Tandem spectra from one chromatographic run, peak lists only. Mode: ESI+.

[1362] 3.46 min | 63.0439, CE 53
56.440:1 63.044:100

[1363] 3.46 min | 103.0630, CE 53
61.040:100 62.037:28 62.043:46

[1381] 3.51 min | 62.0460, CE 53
62.037:66 62.043:100

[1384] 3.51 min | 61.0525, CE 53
61.040:100

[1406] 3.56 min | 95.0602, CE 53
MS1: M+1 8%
54.034:100

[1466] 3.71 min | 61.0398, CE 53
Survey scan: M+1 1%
61.040:100

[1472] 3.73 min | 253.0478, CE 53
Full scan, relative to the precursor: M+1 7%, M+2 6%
53.501:68 68.154:96 70.153:73 71.118:81 73.767:85 88.725:78 91.087:80 101.481:90 105.054:98 115.016:77 119.273:84 137.310:84 150.281:100 160.586:78

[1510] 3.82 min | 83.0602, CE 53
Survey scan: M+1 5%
74.097:83 83.061:100

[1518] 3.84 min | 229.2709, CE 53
57.070:25 58.066:16 58.074:10 71.086:7 71.975:8 90.005:7 91.950:17 139.017:7 158.813:8 229.273:100

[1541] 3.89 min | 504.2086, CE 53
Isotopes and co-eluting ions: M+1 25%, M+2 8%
71.990:35 90.038:33 91.953:32 107.908:19 121.836:17 221.111:100 222.116:28 223.108:60 468.526:18

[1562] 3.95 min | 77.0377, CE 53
53.374:87 53.732:97 55.757:100

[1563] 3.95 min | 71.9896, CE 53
55.055:100 56.233:23 57.058:62 57.176:25 68.705:33 71.991:27

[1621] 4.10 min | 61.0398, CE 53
61.040:100

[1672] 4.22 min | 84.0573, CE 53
50.303:26 56.050:100

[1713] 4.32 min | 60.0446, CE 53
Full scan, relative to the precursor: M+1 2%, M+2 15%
60.045:100 60.081:27

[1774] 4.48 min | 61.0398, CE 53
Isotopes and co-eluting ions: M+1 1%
61.040:100

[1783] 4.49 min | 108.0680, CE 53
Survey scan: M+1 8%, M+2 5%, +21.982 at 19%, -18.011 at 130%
59.591:86 80.311:100

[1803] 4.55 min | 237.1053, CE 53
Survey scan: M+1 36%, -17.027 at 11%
66.076:11 71.991:14 88.022:12 90.038:32 125.016:13 147.092:18 175.137:10 180.049:10 191.064:18 193.004:9 237.106:100

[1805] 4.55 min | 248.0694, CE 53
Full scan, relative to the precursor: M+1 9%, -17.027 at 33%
91.952:42 105.034:40 125.016:72 134.061:100 207.057:67

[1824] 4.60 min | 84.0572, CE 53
50.302:42 53.655:49 56.050:100 56.733:47 73.763:51

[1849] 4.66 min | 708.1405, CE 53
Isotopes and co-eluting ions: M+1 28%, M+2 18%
91.949:78 97.016:20 106.066:34 134.061:100 294.875:21 308.844:23

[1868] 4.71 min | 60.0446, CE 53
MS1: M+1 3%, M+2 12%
51.959:1 60.045:100

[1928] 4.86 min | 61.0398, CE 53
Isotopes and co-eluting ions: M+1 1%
61.040:100

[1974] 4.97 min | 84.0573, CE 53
56.050:100 56.525:19 59.518:24

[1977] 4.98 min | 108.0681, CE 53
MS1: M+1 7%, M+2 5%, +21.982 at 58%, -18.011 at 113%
50.389:70 50.402:72 59.322:75 65.216:75 79.367:89 83.831:81 90.610:85 96.759:100 99.903:84

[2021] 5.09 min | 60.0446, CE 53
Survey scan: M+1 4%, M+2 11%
52.840:1 60.045:100

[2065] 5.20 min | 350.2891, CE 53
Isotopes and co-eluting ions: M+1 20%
70.066:55 80.965:22 129.157:24 240.278:23 244.226:42 350.291:100

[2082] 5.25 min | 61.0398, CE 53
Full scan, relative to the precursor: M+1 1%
61.040:100

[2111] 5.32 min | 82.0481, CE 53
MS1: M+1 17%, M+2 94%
60.618:100

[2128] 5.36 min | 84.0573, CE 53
56.050:100 57.002:19

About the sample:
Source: Rattus norvegicus
Mass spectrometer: Thermo Q Exactive Orbitrap
Preparation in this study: Serum (100 µL) extracted with cold methanol/acetone/acetonitrile (1:1:1), dried, reconstituted in methanol/acetonitrile; ZIC-HILIC LC-HRMS on Q Exactive Orbitrap, data-dependent MS2, Compound Discoverer.
Material: serum
Health: control (group housed)
Time: 3 weeks treatment
Treatment: vehicle (saline)
Sample: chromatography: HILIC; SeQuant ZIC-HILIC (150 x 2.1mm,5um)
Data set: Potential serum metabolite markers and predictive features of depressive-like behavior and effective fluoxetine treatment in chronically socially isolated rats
